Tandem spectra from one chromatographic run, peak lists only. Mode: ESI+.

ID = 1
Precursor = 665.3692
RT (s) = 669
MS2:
665.3694: I = 100
END

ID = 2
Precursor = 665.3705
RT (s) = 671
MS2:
665.3704: I = 100
END

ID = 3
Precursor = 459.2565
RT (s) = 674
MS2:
201.1125: I = 4
459.2559: I = 100
END

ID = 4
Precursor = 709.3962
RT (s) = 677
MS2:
709.3966: I = 100
END

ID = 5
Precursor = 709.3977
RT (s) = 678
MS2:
709.3961: I = 100
END

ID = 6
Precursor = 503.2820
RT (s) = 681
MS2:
201.1125: I = 4
503.2822: I = 100
END

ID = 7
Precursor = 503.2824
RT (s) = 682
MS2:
503.2812: I = 100
END

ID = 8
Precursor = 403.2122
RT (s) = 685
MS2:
403.2112: I = 100
END

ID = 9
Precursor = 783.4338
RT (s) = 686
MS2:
783.4340: I = 100
END

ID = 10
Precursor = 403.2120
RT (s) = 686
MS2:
215.1279: I = 2
403.2120: I = 100
END

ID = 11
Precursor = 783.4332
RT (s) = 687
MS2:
783.4332: I = 100
END

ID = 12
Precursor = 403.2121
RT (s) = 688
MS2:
215.1285: I = 2
403.2115: I = 100
END

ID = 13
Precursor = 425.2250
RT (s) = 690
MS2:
215.1275: I = 2
405.2274: I = 1
405.7303: I = 1
425.2244: I = 100
END

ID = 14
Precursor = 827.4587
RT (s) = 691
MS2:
827.4588: I = 100
END

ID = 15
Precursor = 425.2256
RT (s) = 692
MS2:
89.0601: I = 1
215.1281: I = 3
405.2297: I = 1
405.7321: I = 1
406.2321: I = 1
425.2249: I = 100
END

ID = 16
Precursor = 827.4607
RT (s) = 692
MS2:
827.4601: I = 100
END

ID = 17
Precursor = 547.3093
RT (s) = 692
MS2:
547.2725: I = 12
547.3084: I = 100
END

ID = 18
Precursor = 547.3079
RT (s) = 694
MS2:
199.1333: I = 2
547.3096: I = 100
END

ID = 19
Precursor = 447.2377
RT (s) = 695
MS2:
215.1286: I = 2
427.7447: I = 1
447.2385: I = 100
END

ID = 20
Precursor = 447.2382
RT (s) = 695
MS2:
89.0600: I = 1
215.1279: I = 3
427.2414: I = 2
427.7418: I = 1
447.2379: I = 100
END

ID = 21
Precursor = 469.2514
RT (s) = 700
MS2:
89.0594: I = 1
215.1279: I = 3
216.1319: I = 1
449.2539: I = 1
469.2515: I = 100
END

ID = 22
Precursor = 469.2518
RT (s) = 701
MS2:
89.0597: I = 1
133.0861: I = 1
144.0766: I = 1
215.1279: I = 4
469.2512: I = 100
END

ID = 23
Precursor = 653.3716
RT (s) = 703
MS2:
635.3599: I = 5
651.3344: I = 12
653.3713: I = 100
END

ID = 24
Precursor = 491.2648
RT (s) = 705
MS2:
89.0593: I = 2
215.1276: I = 4
471.7702: I = 1
491.2639: I = 100
END

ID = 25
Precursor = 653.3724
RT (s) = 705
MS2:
635.3577: I = 7
636.3627: I = 3
651.3351: I = 13
653.3704: I = 100
END

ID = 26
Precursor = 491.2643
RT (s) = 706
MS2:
89.0599: I = 2
133.0862: I = 1
215.1278: I = 6
471.2659: I = 1
491.2638: I = 100
END

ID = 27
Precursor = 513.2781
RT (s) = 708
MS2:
215.1289: I = 3
513.2772: I = 100
END

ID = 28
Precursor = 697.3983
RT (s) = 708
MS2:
679.3878: I = 5
695.3621: I = 14
697.3970: I = 100
END

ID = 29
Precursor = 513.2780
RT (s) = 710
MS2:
215.1286: I = 5
513.2783: I = 100
END

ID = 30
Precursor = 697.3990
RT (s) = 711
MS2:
679.3884: I = 8
680.3915: I = 3
695.3630: I = 15
697.3989: I = 100
END

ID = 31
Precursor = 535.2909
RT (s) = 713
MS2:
215.1276: I = 4
535.2904: I = 100
END

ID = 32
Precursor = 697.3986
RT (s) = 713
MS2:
199.1322: I = 3
679.3879: I = 7
695.3599: I = 18
697.3972: I = 100
END

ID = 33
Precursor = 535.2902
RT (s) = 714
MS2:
89.0597: I = 3
133.0860: I = 3
215.1280: I = 7
535.2901: I = 100
END

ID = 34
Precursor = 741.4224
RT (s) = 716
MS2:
723.4139: I = 5
739.3865: I = 21
741.4228: I = 100
END

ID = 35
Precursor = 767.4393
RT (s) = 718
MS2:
199.1331: I = 1
767.4388: I = 100
END

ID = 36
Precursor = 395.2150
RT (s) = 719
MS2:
199.1326: I = 15
395.2140: I = 100
END

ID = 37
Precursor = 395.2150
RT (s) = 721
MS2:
89.0604: I = 2
109.1018: I = 4
133.0866: I = 3
199.1333: I = 15
395.2149: I = 100
END

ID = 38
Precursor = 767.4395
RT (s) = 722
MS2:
199.1329: I = 2
767.4398: I = 100
END

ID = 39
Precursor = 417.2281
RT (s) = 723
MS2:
109.1021: I = 2
199.1329: I = 8
414.7204: I = 1
417.2275: I = 100
END

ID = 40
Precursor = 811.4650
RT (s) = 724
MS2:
811.4654: I = 100
END

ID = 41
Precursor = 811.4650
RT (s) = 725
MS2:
199.1327: I = 1
811.4663: I = 100
END

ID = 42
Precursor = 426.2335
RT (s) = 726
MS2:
67.0546: I = 4
109.1013: I = 3
199.1328: I = 25
417.2283: I = 5
426.2332: I = 100
END

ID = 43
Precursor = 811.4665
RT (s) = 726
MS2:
199.1328: I = 2
811.4656: I = 100
END

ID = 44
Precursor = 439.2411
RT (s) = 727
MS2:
109.1023: I = 2
199.1328: I = 9
439.2415: I = 100
END

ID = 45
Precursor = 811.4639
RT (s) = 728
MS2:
199.1326: I = 4
811.4647: I = 100
END

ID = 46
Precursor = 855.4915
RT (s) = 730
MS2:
855.4911: I = 100
END

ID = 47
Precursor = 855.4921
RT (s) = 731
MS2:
199.1327: I = 2
855.4913: I = 100
END

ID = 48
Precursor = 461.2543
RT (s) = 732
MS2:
89.0599: I = 1
133.0854: I = 1
199.1327: I = 9
461.2535: I = 100
END

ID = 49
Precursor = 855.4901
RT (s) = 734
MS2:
199.1329: I = 5
855.4911: I = 100
END

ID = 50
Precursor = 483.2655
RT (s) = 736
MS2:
67.0541: I = 2
199.1326: I = 10
200.1365: I = 2
483.2656: I = 100
END

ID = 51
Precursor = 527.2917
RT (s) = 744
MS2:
199.1326: I = 15
200.1355: I = 4
527.2925: I = 100
END

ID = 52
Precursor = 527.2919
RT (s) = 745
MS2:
89.0595: I = 2
109.1013: I = 2
199.1326: I = 12
200.1352: I = 1
527.2916: I = 100
END

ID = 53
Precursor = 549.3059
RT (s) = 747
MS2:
199.1324: I = 12
549.3058: I = 100
END

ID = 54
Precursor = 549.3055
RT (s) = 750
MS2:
109.1014: I = 2
199.1327: I = 14
200.1362: I = 3
549.3049: I = 100
END

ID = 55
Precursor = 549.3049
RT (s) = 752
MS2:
89.0597: I = 3
133.0862: I = 3
199.1328: I = 22
200.1355: I = 3
549.3060: I = 100
END

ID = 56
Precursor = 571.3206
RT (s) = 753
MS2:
67.0538: I = 3
199.1326: I = 18
571.3197: I = 100
END

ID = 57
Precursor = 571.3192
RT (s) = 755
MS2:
89.0604: I = 4
199.1327: I = 21
200.1377: I = 4
571.3195: I = 100
END

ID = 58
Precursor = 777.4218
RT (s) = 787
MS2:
603.5339: I = 4
777.4229: I = 100
END

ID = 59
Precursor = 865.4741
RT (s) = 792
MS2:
865.4739: I = 100
END

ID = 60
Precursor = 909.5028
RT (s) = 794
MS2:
909.5010: I = 100
END

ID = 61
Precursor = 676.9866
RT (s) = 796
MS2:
115.0870: I = 5
272.9825: I = 15
274.9791: I = 12
348.9899: I = 100
349.9945: I = 13
350.9873: I = 97
351.9907: I = 10
352.9840: I = 20
END

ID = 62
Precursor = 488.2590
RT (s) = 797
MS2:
97.1012: I = 3
121.0752: I = 3
199.1331: I = 3
215.1286: I = 19
259.1543: I = 3
488.2586: I = 100
END

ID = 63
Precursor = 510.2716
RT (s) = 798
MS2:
89.0598: I = 2
199.1328: I = 3
215.1276: I = 12
216.1299: I = 2
510.2713: I = 100
END

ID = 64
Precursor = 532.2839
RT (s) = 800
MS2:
199.1332: I = 3
215.1279: I = 11
532.2849: I = 100
END

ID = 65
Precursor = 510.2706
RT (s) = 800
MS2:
121.0750: I = 10
125.0960: I = 4
197.1167: I = 4
199.1317: I = 4
215.1276: I = 33
216.1318: I = 4
303.1814: I = 4
510.2710: I = 100
END

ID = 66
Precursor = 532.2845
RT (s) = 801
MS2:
89.0592: I = 3
121.0752: I = 6
125.0961: I = 3
197.1165: I = 3
199.1329: I = 4
215.1278: I = 25
216.1308: I = 3
532.2846: I = 100
END

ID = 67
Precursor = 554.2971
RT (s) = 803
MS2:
121.0750: I = 6
215.1275: I = 23
216.1317: I = 3
554.2977: I = 100
END

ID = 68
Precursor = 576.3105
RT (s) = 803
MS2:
215.1280: I = 11
576.3110: I = 100
END

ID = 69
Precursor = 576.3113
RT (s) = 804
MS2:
121.0753: I = 4
215.1284: I = 21
576.3105: I = 100
END

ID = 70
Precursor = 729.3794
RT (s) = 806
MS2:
184.0743: I = 4
729.3787: I = 100
END

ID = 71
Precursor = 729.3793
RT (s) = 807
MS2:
184.0740: I = 5
729.3782: I = 100
END

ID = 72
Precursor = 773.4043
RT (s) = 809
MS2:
195.0024: I = 8
603.5313: I = 5
773.4041: I = 100
END

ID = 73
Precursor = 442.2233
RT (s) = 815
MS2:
205.0989: I = 11
207.0966: I = 5
442.2231: I = 100
END

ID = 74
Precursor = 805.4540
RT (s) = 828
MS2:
805.4540: I = 100
END

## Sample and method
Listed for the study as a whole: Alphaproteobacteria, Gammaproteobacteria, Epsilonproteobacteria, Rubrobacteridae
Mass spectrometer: maXis
Study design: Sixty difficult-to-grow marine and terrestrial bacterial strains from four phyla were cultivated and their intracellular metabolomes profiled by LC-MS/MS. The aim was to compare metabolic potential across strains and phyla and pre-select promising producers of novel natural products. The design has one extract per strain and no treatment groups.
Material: bacterial cells
Extract: acetone extract of biomass
Method: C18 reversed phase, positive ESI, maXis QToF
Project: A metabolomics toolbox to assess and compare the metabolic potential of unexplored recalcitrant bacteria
